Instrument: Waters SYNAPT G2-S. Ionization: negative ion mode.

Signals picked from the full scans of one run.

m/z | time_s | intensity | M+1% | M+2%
309.099 | 443 | 1.5e3 | 21 | -
329.104 | 443 | 1.5e3 | 25 | -
358.131 | 443 | 9.0e2 | 17 | -
313.110 | 443 | 8.0e2 | - | -
279.158 | 443 | 5.6e2 | - | -
275.094 | 443 | 5.1e2 | - | -
353.103 | 443 | 3.6e2 | - | -
793.390 | 443 | 2.9e2 | - | -
183.138 | 444 | 2.4e3 | - | -
285.075 | 444 | 2.1e3 | 27 | -
353.194 | 444 | 9.3e2 | - | -
377.194 | 444 | 7.7e2 | - | -
359.060 | 444 | 7.7e2 | 29 | -
343.047 | 444 | 3.8e2 | - | -
515.061 | 444 | 2.8e2 | - | -
334.010 | 444 | 2.6e2 | - | -
544.050 | 444 | 2.4e2 | - | -
624.312 | 444 | 2.4e2 | - | -
353.229 | 444 | 2.3e2 | - | -
283.060 | 445 | 3.4e3 | - | -
525.241 | 445 | 3.2e3 | - | -
183.102 | 445 | 1.2e3 | - | -
447.235 | 445 | 1.0e3 | - | -
193.087 | 445 | 1.0e3 | - | -
637.293 | 445 | 3.5e2 | - | -
207.139 | 445 | 3.2e2 | - | -
281.101 | 445 | 2.8e2 | - | -
311.131 | 445 | 2.7e2 | - | -
1113.536 | 446 | 2.4e3 | 46 | 20
1067.531 | 446 | 2.1e3 | 69 | 15
381.190 | 446 | 9.0e2 | - | -
319.114 | 446 | 6.1e2 | - | -
233.118 | 446 | 5.7e2 | - | -
422.979 | 447 | 3.7e2 | - | -
361.164 | 448 | 9.3e2 | - | -
329.231 | 448 | 2.7e2 | - | -
370.164 | 448 | 2.4e2 | - | -
236.095 | 449 | 8.8e2 | - | -
453.170 | 449 | 3.9e2 | - | -
326.142 | 449 | 3.2e2 | - | -
